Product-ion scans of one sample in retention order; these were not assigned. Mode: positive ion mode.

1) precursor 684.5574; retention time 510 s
{"MZ": [682.549,682.021,681.959,667.533,665.636,656.540,592.877,581.403,546.643,417.655,389.248,350.715,341.333,324.977,315.209,306.188,297.318,290.834,227.194,133.082,118.092,117.092],
 "h": [0.27,0.33,0.41,0.35,0.39,0.37,0.35,0.28,0.48,0.38,0.29,0.36,0.31,0.33,0.28,0.50,0.48,0.34,0.80,0.34,0.47,1.00]}

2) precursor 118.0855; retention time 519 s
{"MZ": [118.086,85.245],
 "h": [1.00,0.05]}

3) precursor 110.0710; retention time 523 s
{"MZ": [110.071,88.005],
 "h": [1.00,0.31]}

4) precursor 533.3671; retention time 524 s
{"MZ": [531.485,531.331,530.340,496.972,476.053,386.348,369.256,268.070,268.025,255.234,248.129,227.196,203.900,158.964,149.033,100.077,96.921,85.102],
 "h": [0.16,0.33,0.13,0.12,0.24,0.17,0.10,0.06,0.05,0.17,0.13,1.00,0.04,0.08,0.25,0.25,0.22,0.31]}

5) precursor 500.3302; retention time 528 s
{"MZ": [498.384,453.813,445.773,439.103,409.182,406.982,377.901,339.730,284.836,284.819,277.062,227.198,227.139,190.899,162.908,123.041],
 "h": [0.16,0.37,0.17,0.49,0.26,0.14,0.29,0.09,0.35,0.43,0.33,1.00,0.30,0.48,0.46,0.37]}

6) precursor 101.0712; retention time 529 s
{"MZ": [101.071,101.014],
 "h": [1.00,0.15]}

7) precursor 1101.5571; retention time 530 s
{"MZ": [1101.570,961.673,935.647,934.657,934.570,933.765,933.648,890.617,889.617,881.400,840.578,817.444,707.909,631.117,598.836,597.284,465.988,384.748,236.841,233.169,207.012,123.083],
 "h": [0.05,0.03,0.18,0.55,0.03,0.04,1.00,0.03,0.05,0.04,0.03,0.03,0.03,0.04,0.04,0.03,0.03,0.03,0.03,0.03,0.03,0.04]}

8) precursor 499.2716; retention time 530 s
{"MZ": [499.271,497.428,497.394,497.254,493.275,479.301,459.114,455.388,416.806,303.835,284.823],
 "h": [1.00,0.18,0.09,0.14,0.09,0.16,0.14,0.15,0.28,0.21,0.27]}

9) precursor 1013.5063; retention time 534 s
{"MZ": [1011.356,1011.271,1009.358,1001.390,992.142,968.258,884.576,848.610,847.610,846.593,845.594,845.502,777.512,724.684,699.470,659.447,634.437,560.539,341.021,309.277,255.234,231.132],
 "h": [0.04,0.04,0.04,0.05,0.06,0.04,0.04,0.06,0.18,0.45,1.00,0.04,0.04,0.04,0.05,0.05,0.05,0.05,0.05,0.04,0.05,0.06]}

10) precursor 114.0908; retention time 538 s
{"MZ": [114.122,114.092,114.068],
 "h": [0.11,1.00,0.12]}

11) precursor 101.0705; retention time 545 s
{"MZ": [101.277,101.071,100.994],
 "h": [0.03,1.00,0.02]}

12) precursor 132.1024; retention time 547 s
{"MZ": [132.099,124.961,116.971,114.049,109.019,86.098],
 "h": [1.00,0.24,0.15,0.35,0.31,0.42]}

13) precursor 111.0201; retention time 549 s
{"MZ": [102.010],
 "h": [1.00]}

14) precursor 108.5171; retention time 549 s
{"MZ": [100.507],
 "h": [1.00]}

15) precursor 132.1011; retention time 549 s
{"MZ": [132.102,86.097],
 "h": [1.00,0.12]}

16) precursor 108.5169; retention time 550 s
{"MZ": [81.059,79.913],
 "h": [1.00,0.54]}

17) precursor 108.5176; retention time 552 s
{"MZ": [108.079],
 "h": [1.00]}

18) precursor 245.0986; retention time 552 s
{"MZ": [245.097,202.134,198.190,130.925,124.084],
 "h": [1.00,0.12,0.15,0.05,0.27]}

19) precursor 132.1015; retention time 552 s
{"MZ": [132.105,112.004,100.015,86.094],
 "h": [1.00,0.04,0.33,0.41]}

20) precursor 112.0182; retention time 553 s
{"MZ": [112.072,111.119,111.066,110.973],
 "h": [0.04,0.08,1.00,0.35]}

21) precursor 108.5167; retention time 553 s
{"MZ": [99.509],
 "h": [1.00]}

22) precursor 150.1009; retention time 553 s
{"MZ": [150.100,134.069],
 "h": [1.00,0.15]}

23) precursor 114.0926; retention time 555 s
{"MZ": [114.090,113.061],
 "h": [1.00,0.13]}

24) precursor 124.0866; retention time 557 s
{"MZ": [124.087,83.063],
 "h": [1.00,0.01]}

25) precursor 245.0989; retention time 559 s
{"MZ": [245.098,216.125,179.983,175.954,147.089,107.964],
 "h": [1.00,0.10,0.06,0.10,0.12,0.12]}

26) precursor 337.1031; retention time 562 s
{"MZ": [337.104,335.255,320.285,276.092,231.135,212.104,140.910,133.993,132.991,116.101],
 "h": [1.00,0.15,0.16,0.12,0.19,0.17,0.29,0.20,0.17,0.05]}

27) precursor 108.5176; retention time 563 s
{"MZ": [108.082],
 "h": [1.00]}

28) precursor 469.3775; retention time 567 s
{"MZ": [469.379,467.156,451.353,406.744,399.185,355.059,301.204,287.174,286.766,233.798,226.949,201.077,174.942,140.002,90.977],
 "h": [1.00,0.10,0.10,0.10,0.01,0.13,0.10,0.06,0.11,0.08,0.08,0.09,0.02,0.06,0.11]}

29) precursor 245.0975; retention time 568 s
{"MZ": [245.097,243.117,228.127,124.084],
 "h": [1.00,0.11,0.09,0.17]}

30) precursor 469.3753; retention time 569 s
{"MZ": [469.376,463.859,449.837,424.708,420.033,402.799,393.277,383.945,351.002,338.040,334.935,322.322,318.999,300.852,300.199,287.185,241.071,237.222,162.907,162.057,82.943],
 "h": [1.00,0.03,0.05,0.06,0.04,0.03,0.02,0.01,0.06,0.08,0.05,0.03,0.05,0.09,0.08,0.07,0.09,0.06,0.05,0.07,0.09]}

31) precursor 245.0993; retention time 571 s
{"MZ": [245.100,178.007,161.090,107.966,80.948],
 "h": [1.00,0.16,0.09,0.16,0.16]}

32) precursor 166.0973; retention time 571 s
{"MZ": [166.095,148.091,124.084,80.939],
 "h": [1.00,0.24,0.23,0.19]}

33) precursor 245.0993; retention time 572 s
{"MZ": [95.082],
 "h": [1.00]}

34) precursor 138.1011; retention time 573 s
{"MZ": [138.103,110.698],
 "h": [1.00,0.05]}

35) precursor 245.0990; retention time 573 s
{"MZ": [245.100,202.093,199.025,185.889,176.918,124.087],
 "h": [1.00,0.10,0.10,0.08,0.11,0.28]}

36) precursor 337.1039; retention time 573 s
{"MZ": [337.108,335.155,162.103,86.093],
 "h": [1.00,0.15,0.03,0.10]}

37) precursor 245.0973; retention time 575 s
{"MZ": [227.170,215.157,202.074,187.120,163.096,158.964,124.089],
 "h": [0.13,0.78,1.00,0.61,0.85,0.18,0.57]}

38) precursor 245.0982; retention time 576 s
{"MZ": [228.148,176.041,169.795,125.975],
 "h": [1.00,0.84,0.21,0.64]}

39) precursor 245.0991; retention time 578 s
{"MZ": [245.099,230.106,227.078,210.839,158.962,115.019,107.963,90.985],
 "h": [1.00,0.18,0.29,0.18,0.03,0.04,0.14,0.22]}

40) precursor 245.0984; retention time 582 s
{"MZ": [245.098,228.142,187.057,158.960,107.963,90.977],
 "h": [1.00,0.07,0.08,0.15,0.13,0.17]}

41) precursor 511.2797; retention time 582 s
{"MZ": [511.279,509.508,508.997,471.393,467.357,409.215,376.951,327.198,310.298,309.330,284.925,283.283,282.281,281.295,254.250,243.242,228.876,175.955,161.018,160.950,158.961,142.939],
 "h": [0.21,0.47,0.16,0.12,0.11,0.14,0.23,0.11,0.15,0.13,0.19,0.14,0.33,0.22,0.44,0.12,0.12,0.16,0.19,0.30,0.11,1.00]}

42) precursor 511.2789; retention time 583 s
{"MZ": [511.282,509.516,474.054,469.386,466.893,428.933,420.782,374.048,345.291,310.324,306.896,300.083,282.279,271.268,255.241,252.885,226.937,225.235,200.954,162.066,143.935,142.937],
 "h": [0.19,0.29,0.08,0.11,0.08,0.08,0.09,0.09,0.08,0.08,0.10,0.07,0.20,0.06,0.07,0.09,0.06,0.17,0.07,0.12,0.07,1.00]}

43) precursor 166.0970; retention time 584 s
{"MZ": [166.097,148.089,123.087],
 "h": [1.00,0.13,0.13]}

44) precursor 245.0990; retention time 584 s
{"MZ": [245.099,190.116,185.136,177.058,106.037],
 "h": [1.00,0.20,0.13,0.15,0.11]}

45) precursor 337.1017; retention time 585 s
{"MZ": [337.102,335.130,334.206,319.283,308.746,292.931,268.983,217.091,167.926,158.966,156.993,124.085],
 "h": [1.00,0.11,0.07,0.24,0.06,0.14,0.10,0.17,0.16,0.20,0.22,0.15]}

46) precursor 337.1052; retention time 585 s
{"MZ": [337.104,335.186,293.084,263.211,252.195,180.106,135.003],
 "h": [1.00,0.19,0.17,0.28,0.23,0.18,0.45]}

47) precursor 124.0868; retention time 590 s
{"MZ": [124.151,124.087,124.037,123.961,123.921,123.091],
 "h": [0.01,1.00,0.03,0.03,0.01,0.12]}

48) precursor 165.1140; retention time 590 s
{"MZ": [136.098,124.087,96.083],
 "h": [0.47,1.00,0.41]}

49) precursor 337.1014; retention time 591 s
{"MZ": [337.101,335.171,295.158,252.872,221.881,203.092],
 "h": [1.00,0.27,0.18,0.16,0.08,0.14]}

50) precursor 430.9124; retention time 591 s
{"MZ": [429.275,429.060,428.310,416.874,389.142,365.281,291.198,285.250,283.882,264.905,226.950,212.937,200.948,158.961],
 "h": [0.25,0.12,0.11,0.03,0.18,0.09,0.12,0.04,0.03,0.10,1.00,0.15,0.07,0.18]}

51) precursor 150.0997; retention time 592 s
{"MZ": [150.102,134.070,82.944,80.946],
 "h": [1.00,0.27,0.22,0.26]}

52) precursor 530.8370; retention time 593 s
{"MZ": [513.940,511.288,390.840,362.940,347.908,340.123,326.868,323.898,322.244,300.902,295.093,226.950,192.897,158.966],
 "h": [0.04,0.13,0.13,0.11,0.13,0.11,0.17,0.04,0.14,0.07,0.15,1.00,0.14,0.31]}

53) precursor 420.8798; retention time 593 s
{"MZ": [404.964,376.900,354.975,353.002,352.971,352.905,352.798,250.911,227.077,226.957,218.044,216.921,215.036,186.002,148.050,90.979,82.947],
 "h": [0.19,0.19,0.11,0.13,0.11,0.20,0.16,0.18,0.25,0.42,0.24,1.00,0.11,0.30,0.32,0.21,0.17]}

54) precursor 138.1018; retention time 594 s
{"MZ": [138.100,80.948,78.953],
 "h": [1.00,0.30,0.06]}

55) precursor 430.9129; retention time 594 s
{"MZ": [429.240,405.962,397.902,397.157,397.087,347.313,311.289,296.998,295.093,294.934,226.990,226.954,225.055,203.026,200.185,183.801,159.967,158.962,143.904,143.019],
 "h": [0.13,0.10,0.02,0.07,0.02,0.03,0.15,0.10,0.19,0.23,0.14,1.00,0.12,0.13,0.03,0.03,0.15,0.37,0.03,0.03]}

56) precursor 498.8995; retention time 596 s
{"MZ": [451.845,421.885,368.861,362.918,298.909,294.929,289.093,242.925,242.848,226.952,206.896,174.950,169.795,158.964],
 "h": [0.12,0.10,0.08,0.07,0.14,0.13,0.04,0.11,0.13,1.00,0.07,0.15,0.03,0.17]}

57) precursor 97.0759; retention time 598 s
{"MZ": [97.096,97.076],
 "h": [0.11,1.00]}

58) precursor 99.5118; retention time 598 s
{"MZ": [97.028,97.010,96.006,94.942,88.023,88.002,82.019,79.017,78.000,74.939],
 "h": [0.81,0.96,0.18,0.06,1.00,0.17,0.18,0.27,0.20,0.16]}

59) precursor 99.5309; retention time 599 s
{"MZ": [98.008,97.029,97.007,91.863,88.883,88.025,88.003,87.004,82.018,79.019],
 "h": [0.11,1.00,0.18,0.04,0.02,0.73,0.06,0.36,0.16,0.38]}

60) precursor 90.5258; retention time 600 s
{"MZ": [90.526,88.524,88.024,79.018],
 "h": [0.34,0.22,1.00,0.34]}

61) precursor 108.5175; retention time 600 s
{"MZ": [105.021,100.012,99.106,98.014,97.010,96.013,91.936,90.948,88.014,87.004,81.939,77.001],
 "h": [0.21,0.03,0.10,0.94,0.18,0.64,0.15,1.00,0.08,0.57,0.18,0.06]}

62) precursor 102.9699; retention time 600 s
{"MZ": [102.970,100.031,97.028,94.132,91.026,88.119,88.023,85.965,85.038,84.959,79.017],
 "h": [0.15,0.07,0.35,0.03,0.11,0.03,0.45,0.04,0.02,1.00,0.25]}

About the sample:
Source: Homo sapiens
MS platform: maXis
Preparation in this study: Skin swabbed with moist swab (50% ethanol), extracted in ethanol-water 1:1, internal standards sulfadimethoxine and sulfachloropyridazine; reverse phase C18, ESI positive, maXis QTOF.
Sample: material: facial skin swab; method: C18 reverse phase, ESI positive, maXis; extract: ethanol-water 1:1; clinical group: healthy
Title: Shiseido skin samples
Keywords: skin, beauty products
